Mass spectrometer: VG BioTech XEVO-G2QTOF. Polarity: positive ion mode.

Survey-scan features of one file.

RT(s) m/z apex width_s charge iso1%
488 186.955 1.2e2 6 - -
488 102.037 1.8e2 3 - -
489 190.960 1.4e2 6 - -
489 128.105 1.2e2 6 - -
489 251.206 1.0e2 3 - -
489 153.127 1.8e2 6 - -
489 227.206 1.0e2 3 - -
489 163.039 1.7e2 5 - -
489 169.979 1.4e2 2 - -
489 147.075 1.2e2 1 - -
489 200.124 1.0e2 2 - -
490 223.986 1.9e2 1 - -
490 279.237 1.6e2 2 - -
490 188.960 1.2e2 2 - -
490 128.947 1.0e2 2 - -
490 110.020 2.7e2 4 - -
490 130.046 1.9e2 3 - -
490 132.532 1.6e2 2 - -
490 293.210 1.5e2 2 - -
490 188.955 1.5e2 2 - -
491 281.244 3.1e2 5 - -
491 115.962 1.1e2 1 - -
491 91.503 1.7e2 3 - -
491 149.928 1.2e2 1 - -
491 190.953 1.3e2 2 - -
491 140.997 1.2e2 4 - -
492 224.165 2.5e2 2 - -
492 128.951 1.0e2 2 - -
492 165.984 1.1e2 2 - -
492 353.087 1.1e2 1 - -
492 131.533 1.8e2 2 - -
492 182.985 1.2e2 5 - -
492 111.523 2.1e2 2 - -
493 130.966 1.1e2 3 - -
493 449.106 1.2e2 1 - -
493 128.948 1.1e2 2 - -
493 163.043 1.3e2 2 - -
494 169.975 1.6e2 8 - -
494 148.062 1.6e2 3 - -
494 223.987 1.4e2 3 - -
494 199.171 1.4e2 3 - -
494 297.245 1.2e2 1 - -
494 113.104 1.0e2 2 - -
494 113.017 2.2e2 2 - -
494 224.160 1.7e2 4 - -
494 149.930 1.5e2 3 - -
494 141.982 1.3e2 3 - -
495 184.981 2.6e2 2 - -
495 227.201 1.5e2 5 - -
495 295.230 1.3e2 2 - -
495 186.954 1.9e2 1 - -
495 223.992 1.8e2 2 - -
495 182.960 1.2e2 5 - -
495 139.988 3.1e2 15 - -
495 169.979 1.4e2 1 - -
495 185.154 1.4e2 2 - -
496 141.985 2.2e2 1 - -
496 128.951 1.8e2 2 - -
496 130.969 1.2e2 2 - -
496 153.128 1.4e2 4 - -
496 211.169 1.3e2 1 - -
496 111.523 3.1e2 2 - -
496 186.985 1.6e2 3 - -
497 213.187 1.0e2 1 - -
497 156.987 1.1e2 3 - -
498 281.246 3.4e2 4 - -
498 91.503 2.5e2 6 - -
498 130.049 2.2e2 9 - -
498 295.225 2.1e2 3 - -
498 130.966 1.6e2 3 - -
498 336.257 1.4e2 3 - -
498 149.928 1.4e2 3 - -
498 147.932 1.2e2 3 - -
498 89.509 1.1e2 2 - -
499 94.044 1.9e2 4 - -
499 102.032 1.5e2 3 - -
499 149.931 1.3e2 1 - -
500 281.251 3.2e2 3 - -
500 163.039 2.3e2 1 - -
500 112.519 3.0e2 1 - -
500 188.957 1.6e2 6 - -
500 128.106 1.5e2 9 - -
500 128.954 1.3e2 3 - -
500 186.979 2.4e2 3 - -
500 251.202 1.4e2 6 - -
501 190.960 1.6e2 2 - -
501 156.995 1.4e2 2 - -
501 223.987 1.9e2 3 - -
501 147.078 1.3e2 2 - -
501 131.533 1.2e2 1 - -
501 195.992 1.6e2 2 - -
501 335.195 1.5e2 2 - -
502 224.168 1.7e2 1 - -
502 211.171 1.3e2 2 - -
502 91.507 1.1e2 3 - -
502 131.536 1.2e2 2 - -
502 132.531 1.1e2 1 - -
503 297.244 2.5e2 2 - -
503 140.995 2.1e2 1 - -
503 353.272 1.1e2 2 - -
503 113.017 2.6e2 3 - -
503 186.982 2.4e2 3 - -
503 239.203 1.2e2 2 - -
503 163.041 1.6e2 2 - -
503 223.992 1.5e2 4 - -
503 171.147 1.3e2 6 - -
503 130.966 1.3e2 1 - -
503 153.125 1.1e2 4 - -
503 95.042 1.0e2 2 - -
504 213.181 1.6e2 2 - -
504 102.034 1.3e2 4 - -
504 160.096 1.2e2 4 - -
504 342.302 1.6e2 1 - -
504 147.932 1.6e2 1 - -
504 182.985 1.1e2 2 - -
504 447.250 1.1e2 3 - -
504 112.518 1.9e2 3 - -
504 165.981 1.5e2 5 - -
505 281.250 3.1e2 6 - -
505 139.984 1.6e2 5 - -
505 211.168 1.4e2 2 - -
505 188.958 1.3e2 4 - -
505 224.166 2.3e2 3 - -
506 141.979 1.5e2 2 - -
506 176.091 1.2e2 2 - -
506 131.534 1.1e2 2 - -
506 130.051 2.5e2 4 - -
506 190.958 1.5e2 5 - -
506 128.109 1.3e2 6 - -
506 355.104 1.8e2 1 - -
506 110.017 1.6e2 2 - -
506 335.195 1.3e2 3 - -
506 195.989 1.2e2 2 - -
506 141.958 1.1e2 2 - -
507 211.164 1.1e2 2 - -
507 223.993 1.7e2 3 - -
507 94.045 1.5e2 5 - -
509 169.976 1.8e2 3 - -
509 176.089 1.3e2 4 - -
509 110.020 2.7e2 1 - -
509 112.519 2.6e2 5 - -
509 130.045 1.5e2 3 - -
509 213.186 1.4e2 5 - -
509 165.986 1.8e2 3 - -
509 131.531 1.3e2 3 - -
509 182.965 1.1e2 4 - -
509 113.021 1.2e2 3 - -
510 139.989 2.8e2 5 - -
510 156.988 1.9e2 3 - -
510 148.061 1.6e2 6 - -
510 224.161 1.5e2 4 - -
510 335.254 3.5e2 3 - -
510 158.965 2.4e2 2 - -
510 182.959 1.3e2 1 - -
510 295.227 1.2e2 1 - -
511 128.107 1.9e2 3 - -
511 158.961 3.0e2 8 - -
511 224.165 2.3e2 3 - -
511 149.928 1.1e2 3 - -
511 188.957 1.8e2 8 - -
511 147.927 1.7e2 1 - -
511 181.121 1.4e2 1 - -
511 335.271 1.3e2 2 - -
512 163.039 1.9e2 1 - -
512 335.200 1.5e2 5 - -
512 176.094 1.2e2 4 - -
512 140.994 1.0e2 3 - -
512 519.325 1.2e2 2 - -
512 449.112 1.3e2 1 - -
512 156.988 1.3e2 2 - -
512 139.987 2.7e2 3 - -
513 518.333 2.7e2 3 - -
513 224.160 1.3e2 2 - -
513 109.521 1.2e2 2 - -
513 128.950 1.2e2 4 - -
513 149.927 1.3e2 1 - -
513 190.957 1.2e2 2 - -
513 102.033 1.3e2 3 - -
514 354.285 1.3e2 2 - -
514 111.521 3.3e2 5 - -
514 297.244 2.2e2 1 - -
514 91.505 1.2e2 3 - -
514 91.502 1.6e2 5 - -
514 253.213 1.1e2 3 - -
515 158.963 2.4e2 7 - -
515 131.533 1.5e2 8 - -
515 186.955 1.3e2 4 - -
515 337.269 2.4e2 1 - -
515 227.196 1.5e2 2 - -
515 130.050 2.0e2 5 - -
515 564.395 1.1e2 3 - -
516 297.238 2.6e2 1 - -
516 112.519 2.3e2 6 - -
516 163.033 1.1e2 2 - -
516 281.251 2.2e2 2 - -
516 153.128 1.5e2 6 - -
516 190.955 1.5e2 4 - -
516 223.986 2.4e2 2 - -
516 227.204 1.1e2 2 - -
516 200.124 1.0e2 2 - -
517 297.243 2.2e2 4 - -
517 190.962 1.4e2 3 - -
517 148.055 1.0e2 1 - -
517 293.212 2.1e2 2 - -
517 149.929 1.4e2 5 - -
517 158.003 1.2e2 1 - -
517 156.989 1.5e2 3 - -
518 110.020 2.5e2 3 - -
518 281.254 2.2e2 3 - -
518 279.231 1.9e2 3 - -
518 421.238 1.2e2 4 - -
519 113.017 3.0e2 3 - -
519 182.960 1.4e2 5 - -
519 102.033 1.4e2 3 - -
519 342.301 1.2e2 3 - -
519 293.209 1.2e2 4 - -
520 163.040 2.2e2 5 - -
520 329.251 1.2e2 5 - -
520 113.012 1.2e2 3 - -
520 141.982 1.7e2 7 - -
520 512.294 1.6e2 4 - -
520 199.168 1.3e2 5 - -
520 186.981 2.5e2 3 - -
520 148.061 1.6e2 2 - -
520 335.254 2.3e2 4 - -
520 451.150 1.1e2 2 - -
521 451.157 1.2e2 5 - -
521 476.277 1.3e2 3 - -
521 94.046 1.3e2 4 - -
521 169.977 1.2e2 2 - -
521 143.123 1.1e2 1 - -
521 200.126 1.0e2 5 - -
521 224.164 2.4e2 6 - -
521 281.249 1.6e2 2 - -
521 128.106 1.4e2 2 - -
522 335.262 2.2e2 6 - -
522 111.516 1.3e2 1 - -
522 223.988 1.6e2 2 - -
522 225.185 1.2e2 3 - -
522 154.987 1.1e2 2 - -
522 147.928 1.7e2 3 - -
522 186.985 1.6e2 8 - -
522 156.990 1.5e2 1 - -
523 153.128 1.3e2 2 - -
523 169.980 1.2e2 1 - -
523 518.326 2.2e2 4 - -
523 131.533 1.9e2 2 - -
523 281.242 1.3e2 1 - -
523 158.962 2.7e2 4 - -
523 130.050 2.3e2 1 - -
523 139.984 1.9e2 3 - -
523 102.034 1.1e2 4 - -
524 163.036 2.4e2 4 - -
524 149.933 1.2e2 3 - -
524 147.930 1.9e2 3 - -
524 186.955 1.4e2 1 - -
524 128.107 1.0e2 1 - -
524 128.948 1.2e2 5 - -
525 163.040 2.5e2 1 - -
525 112.518 3.1e2 2 - -
525 176.091 1.3e2 2 - -
525 141.983 1.7e2 8 - -
525 355.101 1.3e2 1 - -
526 160.093 1.5e2 2 - -
526 337.267 1.1e2 1 - -
526 297.249 1.6e2 3 - -
526 148.058 1.3e2 3 - -
526 94.046 1.1e2 2 - -
526 186.977 2.4e2 4 - -
526 114.017 1.1e2 2 - -
527 184.133 1.4e2 4 - -
527 186.986 2.0e2 5 - -
527 227.197 1.3e2 3 - -
527 153.126 1.4e2 1 - -
527 449.114 1.2e2 1 - -
528 281.248 1.6e2 3 - -
528 128.104 1.3e2 4 - -
528 128.107 1.2e2 4 - -
530 165.985 1.3e2 3 - -
530 160.094 1.3e2 3 - -
530 224.159 1.0e2 4 - -
530 113.016 2.4e2 3 - -
530 101.072 1.1e2 4 - -
530 140.992 1.4e2 3 - -
530 190.958 2.1e2 4 - -
530 223.982 1.1e2 3 - -
531 224.168 1.4e2 1 - -
531 151.036 1.3e2 6 - -
531 297.241 2.3e2 6 - -
531 140.996 2.0e2 5 - -
531 176.094 1.1e2 3 - -
531 279.229 2.6e2 1 - -
531 200.130 1.2e2 1 - -
531 163.038 2.4e2 5 - -
531 188.958 1.7e2 2 - -
532 99.512 1.4e2 2 - -
532 182.984 1.3e2 2 - -
532 227.197 1.0e2 1 - -
532 186.979 2.3e2 1 - -
532 165.981 1.6e2 3 - -
532 112.519 2.1e2 5 - -
533 186.956 1.7e2 2 - -
533 281.242 1.3e2 3 - -
533 279.231 2.7e2 1 - -
533 148.059 1.6e2 2 - -
533 149.930 1.4e2 3 - -
533 128.105 1.4e2 1 - -
533 223.991 1.3e2 3 - -
533 160.093 1.2e2 1 - -
533 223.987 2.4e2 10 - -
533 156.990 1.6e2 1 - -
534 110.020 3.2e2 5 - -
534 186.983 3.1e2 4 - -
534 94.044 1.4e2 3 - -
534 130.967 1.1e2 4 - -
534 91.499 1.5e2 2 - -
534 153.127 1.3e2 2 - -
535 140.993 1.4e2 3 - -
535 102.033 1.3e2 2 - -
535 224.165 2.6e2 3 - -
535 131.533 2.0e2 2 - -
535 141.984 1.5e2 4 - -
535 277.220 1.5e2 2 - -
535 227.198 1.1e2 2 - -
535 239.200 1.1e2 1 - -
535 171.148 1.5e2 1 - -
536 130.048 1.5e2 2 - -
536 112.518 2.8e2 2 - -
536 158.962 2.7e2 1 - -
536 128.107 1.8e2 1 - -
536 279.236 1.6e2 3 - -
536 188.958 1.7e2 3 - -
536 140.996 2.3e2 6 - -
536 149.933 1.2e2 1 - -
537 156.988 1.8e2 1 - -
537 147.931 1.3e2 3 - -
537 158.959 2.2e2 2 - -
537 128.104 1.6e2 1 - -
538 171.148 1.2e2 1 - -
538 147.076 1.1e2 5 - -
538 451.160 1.0e2 3 - -
538 225.185 1.4e2 5 - -
538 190.956 1.3e2 3 - -
538 186.987 1.4e2 5 - -
538 337.274 1.2e2 3 - -
540 297.243 1.9e2 7 - -
540 94.046 1.8e2 3 - -
540 171.151 1.7e2 3 - -
540 94.043 1.5e2 3 - -
540 148.064 1.2e2 2 - -
540 91.502 2.5e2 2 - -
540 182.961 1.6e2 6 - -
540 449.103 1.6e2 4 - -
541 190.959 1.4e2 3 - -
541 149.932 1.2e2 4 - -
541 156.989 1.6e2 5 - -
541 149.929 1.1e2 6 - -
541 128.105 1.6e2 3 - -
542 140.995 2.0e2 1 - -
542 223.985 1.4e2 5 - -
542 112.520 2.6e2 2 - -
542 104.106 1.3e2 2 - -
542 102.033 1.2e2 1 - -
542 385.346 1.3e2 2 - -
542 188.960 1.2e2 3 - -
542 279.230 2.6e2 3 - -
543 385.338 1.3e2 1 - -
543 186.978 2.6e2 3 - -
543 281.245 2.4e2 5 - -
543 130.049 2.4e2 7 - -
543 176.093 1.6e2 2 - -
543 148.060 1.9e2 1 - -
544 281.248 1.7e2 2 - -
544 479.298 1.3e2 1 - -
544 227.201 1.2e2 2 - -
545 160.097 2.1e2 1 - -
545 279.223 1.3e2 2 - -
545 241.218 1.3e2 1 - -
545 141.983 2.2e2 9 - -
545 149.932 2.1e2 1 - -
545 297.249 2.0e2 2 - -
545 279.236 1.6e2 2 - -
545 131.532 1.8e2 4 - -
545 128.108 1.2e2 2 - -
546 163.040 2.4e2 4 - -
546 139.991 2.2e2 1 - -
546 176.088 1.8e2 1 - -
546 160.093 1.1e2 3 - -
546 190.957 2.6e2 1 - -
546 130.051 2.0e2 2 - -
546 284.907 1.9e2 2 - -
546 281.245 1.8e2 1 - -
546 149.926 1.5e2 1 - -
546 94.044 1.4e2 3 - -
546 342.302 1.0e2 2 - -
546 337.278 1.6e2 2 - -
546 101.071 1.2e2 3 - -
546 213.188 1.1e2 6 - -
547 479.297 1.6e2 2 - -
547 140.994 1.4e2 3 - -
